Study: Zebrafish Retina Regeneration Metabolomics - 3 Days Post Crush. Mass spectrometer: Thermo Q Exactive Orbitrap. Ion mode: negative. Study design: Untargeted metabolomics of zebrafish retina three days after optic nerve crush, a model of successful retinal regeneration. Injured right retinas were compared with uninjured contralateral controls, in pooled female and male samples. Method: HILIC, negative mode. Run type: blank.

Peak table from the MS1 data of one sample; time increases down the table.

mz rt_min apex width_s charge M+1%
228.860 4.42 3.2e4 21 - -
226.021 4.42 3.0e4 14 - -
167.065 4.42 3.0e4 15 - -
260.890 4.44 5.0e4 17 - -
122.023 4.44 4.6e4 13 - -
186.957 4.44 4.4e4 17 - -
120.927 4.44 4.1e4 31 - -
257.974 4.46 1.1e5 17 - -
170.901 4.46 3.9e4 24 - -
160.914 4.46 3.1e4 20 - -
284.981 4.46 2.8e4 8 - -
146.035 4.46 2.4e4 7 - -
70.945 4.48 1.3e5 20 - -
248.910 4.48 5.0e4 22 - -
187.106 4.48 3.1e4 10 - -
194.988 4.48 3.0e4 23 - -
298.958 4.48 2.8e4 10 - -
215.014 4.49 3.1e4 4 - -
72.942 4.51 1.0e5 19 - -
262.887 4.51 6.2e4 20 - -
132.992 4.51 3.5e4 30 - -
187.060 4.51 3.0e4 17 - -
246.913 4.53 1.0e5 22 - -
287.911 4.53 7.7e4 18 - -
282.984 4.53 5.0e4 17 - -
159.956 4.53 4.9e4 64 - -
268.901 4.53 4.4e4 36 - -
280.987 4.53 4.2e4 10 - -
97.964 4.53 4.0e4 12 - -
289.908 4.53 4.0e4 14 - -
116.971 4.53 3.8e4 42 - -
234.920 4.53 3.8e4 46 - -
116.042 4.53 3.8e4 48 - -
340.943 4.53 3.4e4 16 - -
202.948 4.53 2.8e4 14 - -
211.931 4.55 9.5e4 22 - -
136.106 4.55 9.5e4 94 - -
244.916 4.55 8.3e4 22 - -
212.927 4.55 5.5e4 79 - -
366.886 4.55 4.5e4 15 - -
202.931 4.55 4.0e4 17 - -
215.014 4.55 3.5e4 21 - -
115.075 4.55 2.9e4 14 - -
170.089 4.55 2.9e4 6 - -
306.869 4.55 2.7e4 5 - -
364.889 4.56 8.4e4 18 - -
204.928 4.56 3.8e4 17 - -
298.830 4.56 3.5e4 22 - -
264.884 4.56 3.4e4 19 - -
154.946 4.56 3.3e4 18 - -
322.843 4.56 2.6e4 5 - -
169.833 4.56 2.6e4 6 - -
227.022 4.58 5.5e4 16 - -
112.050 4.58 5.0e4 124 - -
141.055 4.58 3.0e4 28 - -
177.859 4.60 6.5e4 60 - -
288.769 4.60 2.8e4 10 - -
164.840 4.60 2.5e4 12 - -
125.034 4.60 2.5e4 12 - -
375.800 4.62 3.8e4 13 - -
182.856 4.62 3.3e4 16 - -
326.759 4.62 3.1e4 12 - -
300.827 4.62 3.0e4 6 - -
179.856 4.62 2.5e4 9 - -
129.975 4.62 2.4e4 7 - -
160.846 4.63 9.4e4 20 - -
344.730 4.63 2.9e4 8 - -
203.946 4.65 7.2e4 77 - -
146.996 4.65 2.9e4 15 - -
144.869 4.67 6.5e4 10 - -
145.861 4.67 3.4e4 24 - -
191.929 4.67 3.0e4 10 - -
171.870 4.69 7.4e4 30 - -
262.784 4.69 3.1e4 7 - -
156.895 4.70 6.0e4 9 - -
146.960 4.70 4.6e4 71 - -
113.060 4.70 4.4e4 113 - -
181.899 4.70 4.3e4 20 - -
125.096 4.70 3.9e4 132 - -
122.893 4.70 3.4e4 16 - -
187.060 4.70 3.4e4 26 - -
191.931 4.70 2.7e4 12 - -
99.044 4.70 2.7e4 10 - -
168.980 4.70 2.4e4 5 - -
169.873 4.72 8.7e4 29 - -
154.897 4.72 8.0e4 10 - -
125.872 4.72 6.8e4 103 - -
146.866 4.72 6.4e4 15 - -
130.874 4.72 5.1e4 29 - -
198.808 4.72 5.0e4 9 - -
122.023 4.72 5.0e4 15 - -
203.055 4.72 3.5e4 23 - -
135.912 4.72 3.4e4 57 - -
164.894 4.72 2.9e4 17 - -
174.827 4.72 2.8e4 21 - -
205.839 4.74 6.1e4 9 - -
301.863 4.74 5.7e4 4 - -
124.884 4.74 2.9e4 8 - -
320.778 4.74 2.4e4 7 - -
299.866 4.76 1.4e5 7 - -
261.892 4.76 1.4e5 7 - -
234.850 4.76 1.4e5 7 - -
297.869 4.76 1.3e5 7 - -
337.793 4.76 1.1e5 27 - -
263.889 4.76 1.1e5 8 - -
217.849 4.76 9.3e4 7 - -
220.844 4.76 9.3e4 6 - -
298.822 4.76 6.0e4 9 - -
207.836 4.76 4.5e4 7 - -
239.851 4.76 4.1e4 5 - -
172.842 4.76 3.8e4 4 - -
196.811 4.76 3.7e4 5 - -
300.819 4.76 3.2e4 19 - -
179.070 4.76 2.8e4 14 - -
789.583 4.76 2.3e4 8 - -
154.868 4.76 2.1e4 6 - -
279.856 4.77 1.3e5 14 - -
196.876 4.77 1.1e5 10 - -
155.865 4.77 1.1e5 8 - -
359.877 4.77 1.0e5 8 - -
174.886 4.77 8.2e4 14 - -
301.817 4.77 7.3e4 8 - -
292.865 4.77 7.1e4 12 - -
123.901 4.77 6.6e4 19 - -
357.834 4.77 6.5e4 10 - -
211.885 4.77 6.4e4 15 - -
248.887 4.77 6.1e4 20 - -
172.831 4.77 4.6e4 24 - -
198.873 4.77 4.4e4 4 - -
269.845 4.77 3.4e4 5 - -
74.960 4.77 2.9e4 6 - -
295.827 4.77 2.6e4 5 - -
321.903 4.79 1.2e5 9 - -
281.854 4.79 5.2e4 14 - -
166.923 4.79 4.0e4 14 - -
128.880 4.79 3.7e4 21 - -
125.899 4.79 3.0e4 5 - -
138.906 4.81 1.1e5 24 - -
375.844 4.81 9.0e4 16 - -
264.851 4.81 6.2e4 31 - -
170.871 4.81 3.0e4 12 - -
229.874 4.81 3.0e4 25 - -
125.883 4.81 2.8e4 15 - -
172.829 4.83 1.3e5 19 - -
171.831 4.83 1.2e5 14 - -
216.876 4.83 7.2e4 13 - -
339.838 4.83 6.1e4 13 - -
163.896 4.83 6.1e4 30 - -
134.949 4.83 4.6e4 38 - -
377.841 4.83 4.4e4 15 - -
290.883 4.83 3.5e4 36 - -
307.851 4.83 3.2e4 13 - -
176.883 4.83 3.1e4 7 - -
289.908 4.83 3.1e4 10 - -
316.874 4.83 2.9e4 7 - -
168.835 4.84 1.4e5 17 - -
188.941 4.84 1.1e5 29 - -
327.859 4.84 7.0e4 21 - -
171.830 4.84 6.9e4 13 - -
185.947 4.84 6.1e4 13 - -
174.828 4.84 5.6e4 15 - -
212.928 4.84 5.3e4 6 - -
173.828 4.84 4.6e4 9 - -
338.841 4.84 3.2e4 6 - -
191.928 4.84 3.1e4 44 - -
255.927 4.84 3.0e4 20 - -
118.029 4.84 2.5e4 10 - -
453.861 4.86 3.2e4 14 - -
146.922 4.88 1.1e5 7 - -
291.857 4.88 9.3e4 22 - -
172.870 4.88 3.7e4 26 - -
368.899 4.88 3.6e4 13 - -
84.989 4.88 3.2e4 20 - -
366.886 4.88 2.5e4 7 - -
132.952 4.90 1.2e5 29 - -
287.911 4.90 7.5e4 13 - -
293.854 4.90 3.6e4 23 - -
151.995 4.90 3.6e4 22 - -
174.867 4.90 3.2e4 8 - -
116.929 4.90 2.8e4 4 - -
179.070 4.90 2.7e4 28 - -
435.850 4.90 2.5e4 10 - -
130.877 4.90 2.3e4 7 - -
313.931 4.91 3.8e4 15 - -
248.960 4.91 3.3e4 14 - -
272.931 4.93 4.0e4 24 - -
335.952 4.93 2.1e4 8 - -
190.859 4.95 1.3e5 17 - -
192.856 4.95 8.1e4 17 - -
168.889 4.95 5.9e4 17 - -
191.931 4.95 4.7e4 54 - -
131.875 4.95 4.3e4 25 - -
339.868 4.95 3.7e4 28 - -
144.865 4.95 3.1e4 16 - -
252.978 4.95 2.9e4 10 - -
420.846 4.95 2.7e4 9 - -
147.029 4.95 2.3e4 9 - -
182.899 4.97 8.2e4 31 - -
124.893 4.97 8.0e4 38 - -
136.893 4.97 4.2e4 38 - -
126.889 4.97 4.0e4 30 - -
264.854 4.97 3.5e4 24 - -
147.938 4.97 2.9e4 41 - -
188.932 4.98 7.1e4 61 - -
215.005 4.98 5.3e4 47 - -
378.813 4.98 2.8e4 23 - -
119.016 4.98 2.8e4 13 - -
162.086 4.98 2.4e4 12 - -
202.948 4.98 2.1e4 9 - -
196.894 5.00 4.1e4 30 - -
184.895 5.00 2.5e4 16 - -
251.885 5.02 5.4e4 54 - -
122.023 5.04 5.1e4 9 - -
334.850 5.05 6.5e4 30 - -
175.865 5.05 5.5e4 21 - -
170.886 5.05 3.5e4 17 - -
126.890 5.05 3.3e4 23 - -
341.839 5.05 3.1e4 28 - -
153.923 5.05 2.4e4 24 - -
173.868 5.07 8.3e4 24 - -
129.878 5.07 6.9e4 24 - -
335.848 5.07 5.5e4 30 - -
159.891 5.07 3.8e4 45 - -
256.888 5.07 3.1e4 24 - -
209.822 5.07 2.2e4 12 - -
344.833 5.09 9.4e4 21 - -
399.834 5.09 4.5e4 30 - -
80.915 5.09 4.3e4 50 - -
135.894 5.09 4.1e4 58 - -
173.045 5.09 3.0e4 58 - -
249.942 5.09 3.0e4 50 - -
136.891 5.11 1.3e5 41 - -
294.831 5.11 9.9e4 35 - -
206.905 5.11 4.6e4 36 - -
381.811 5.11 4.6e4 24 - -
331.932 5.11 3.5e4 28 - -
271.886 5.11 2.6e4 22 - -
178.902 5.12 7.6e4 43 - -
388.842 5.14 1.3e5 29 - -
307.896 5.14 6.5e4 35 - -
317.880 5.14 5.7e4 39 - -
214.859 5.14 5.0e4 43 - -
199.850 5.14 4.8e4 30 - -
386.841 5.14 4.6e4 38 - -
336.846 5.14 3.9e4 30 - -
199.892 5.14 3.5e4 27 - -
379.810 5.14 3.5e4 26 - -
147.941 5.14 3.3e4 23 - -
202.928 5.14 2.8e4 22 - -
277.878 5.14 2.7e4 10 - -
329.828 5.14 2.6e4 10 - -
197.913 5.14 2.5e4 24 - -
360.847 5.14 2.2e4 15 - -
367.863 5.16 1.2e5 34 1 17
289.885 5.16 1.2e5 30 - -
139.907 5.16 1.2e5 34 - -
390.843 5.16 6.5e4 28 - -
125.891 5.16 6.0e4 30 - -
141.904 5.16 4.6e4 29 - -
424.809 5.16 2.9e4 23 - -
189.850 5.16 2.9e4 20 - -
141.055 5.16 2.2e4 15 - -
274.883 5.18 1.3e5 38 - -
219.851 5.18 8.1e4 37 - -
405.855 5.18 7.7e4 43 - -
259.963 5.18 6.7e4 60 - -
402.857 5.18 6.0e4 26 - -
382.809 5.18 5.7e4 25 - -
239.903 5.18 5.5e4 35 - -
349.906 5.18 4.9e4 29 - -
338.859 5.18 4.4e4 38 - -
383.807 5.18 3.4e4 22 - -
354.875 5.18 3.3e4 36 - -
340.835 5.18 3.2e4 27 - -
320.886 5.18 3.2e4 36 - -
295.831 5.18 3.2e4 23 - -
277.828 5.18 2.9e4 18 - -
338.795 5.18 2.7e4 24 - -
420.814 5.18 2.4e4 10 - -
197.909 5.19 8.1e4 30 - -
345.834 5.19 7.1e4 24 - -
195.913 5.19 6.5e4 29 - -
185.894 5.19 6.1e4 31 - -
372.808 5.19 4.7e4 28 - -
390.837 5.19 3.5e4 20 - -
160.934 5.19 2.7e4 8 - -
384.806 5.19 2.2e4 9 - -
217.853 5.21 9.9e4 42 - -
343.833 5.21 7.5e4 24 - -
276.878 5.21 6.6e4 44 - -
403.855 5.21 5.5e4 41 - -
276.887 5.21 3.6e4 44 - -
322.887 5.21 3.6e4 34 - -
220.849 5.21 2.8e4 19 - -
364.843 5.21 2.8e4 16 - -
285.908 5.21 2.6e4 17 - -
385.844 5.21 2.1e4 5 - -
393.835 5.23 6.4e4 32 - -
346.832 5.23 4.1e4 34 - -
243.909 5.23 3.8e4 26 - -
257.919 5.23 3.5e4 46 - -
407.851 5.23 2.9e4 34 - -
361.845 5.23 2.8e4 14 - -
90.922 5.23 2.5e4 19 - -
271.896 5.25 1.2e5 43 - -
423.812 5.25 3.3e4 12 - -
137.985 5.25 2.4e4 18 - -
138.027 5.25 2.2e4 10 - -
150.915 5.25 2.2e4 9 - -
143.915 5.26 6.3e4 23 - -
323.884 5.26 5.7e4 32 - -
218.853 5.26 5.7e4 38 - -
122.023 5.26 5.7e4 15 - -
342.855 5.26 5.3e4 41 - -
175.908 5.26 3.6e4 50 - -
107.925 5.26 3.5e4 46 - -
198.894 5.26 2.9e4 9 - -
339.857 5.26 2.9e4 31 - -
153.018 5.26 1.8e4 13 - -
406.853 5.28 6.3e4 45 - -
230.893 5.28 3.4e4 18 - -
194.909 5.28 2.7e4 26 - -
404.858 5.28 2.5e4 21 - -
219.950 5.28 2.3e4 9 - -
316.938 5.28 2.3e4 12 - -
235.926 5.30 4.8e4 63 - -
174.925 5.30 3.9e4 47 - -
267.880 5.30 3.0e4 16 - -
411.821 5.31 6.6e4 46 - -
201.957 5.31 3.5e4 59 - -
193.910 5.31 2.6e4 10 - -
101.059 5.31 2.5e4 13 - -
174.886 5.31 2.3e4 7 - -
337.888 5.31 2.2e4 6 - -
150.933 5.33 4.8e4 50 - -
356.907 5.33 2.7e4 46 - -
141.018 5.33 2.2e4 12 - -
290.905 5.33 2.0e4 8 - -
342.871 5.35 7.1e4 46 - -
410.823 5.35 3.7e4 40 - -
353.865 5.35 3.4e4 25 - -
460.825 5.35 2.7e4 26 - -
176.894 5.37 5.6e4 44 - -
194.910 5.37 5.5e4 23 - -
150.939 5.37 3.9e4 46 - -
299.919 5.37 2.6e4 21 - -
210.900 5.37 2.5e4 14 - -
344.866 5.40 4.5e4 38 - -
459.827 5.40 3.8e4 32 - -
193.931 5.40 3.1e4 44 - -
112.986 5.40 2.8e4 14 - -
124.011 5.40 2.5e4 19 - -
92.006 5.40 2.2e4 14 - -
196.909 5.42 1.4e5 45 - -
315.938 5.42 1.2e5 43 - -
340.859 5.42 5.5e4 42 - -
128.017 5.42 5.0e4 76 - -
118.029 5.42 2.8e4 24 - -
144.925 5.42 2.8e4 9 - -
138.027 5.42 2.6e4 30 - -
185.117 5.42 2.4e4 12 - -
343.868 5.44 6.3e4 46 - -
194.900 5.44 5.7e4 36 - -
183.934 5.44 5.3e4 47 - -
237.949 5.44 3.9e4 50 - -
94.925 5.44 3.5e4 47 - -
355.873 5.44 3.4e4 38 - -
259.970 5.44 3.3e4 29 - -
136.000 5.44 2.4e4 10 - -
105.946 5.44 2.2e4 10 - -
414.819 5.45 5.8e4 35 - -
364.889 5.45 3.6e4 23 - -
268.901 5.45 3.1e4 28 - -
175.952 5.45 3.0e4 7 - -
252.978 5.45 2.8e4 20 - -
258.974 5.45 2.7e4 16 - -
153.018 5.45 2.1e4 8 - -
224.908 5.47 3.8e4 49 - -
264.934 5.47 3.0e4 27 - -
257.877 5.47 2.5e4 14 - -
160.934 5.47 2.4e4 8 - -
341.857 5.49 6.2e4 28 - -
196.921 5.49 5.0e4 47 - -
319.873 5.49 4.4e4 30 - -
413.863 5.49 4.0e4 4 - -
413.822 5.49 3.8e4 31 - -
191.009 5.49 3.2e4 76 - -
89.924 5.49 2.9e4 38 - -
256.880 5.51 6.2e4 36 - -
345.875 5.51 3.6e4 28 - -
147.920 5.51 3.4e4 38 - -
135.030 5.51 3.3e4 104 - -
147.926 5.51 2.5e4 16 - -
352.868 5.52 4.9e4 36 - -
203.055 5.52 3.4e4 40 - -
162.981 5.52 3.2e4 66 - -
173.045 5.52 2.8e4 6 - -
344.877 5.52 2.8e4 7 - -
287.839 5.52 2.7e4 22 - -
489.847 5.52 2.6e4 7 - -
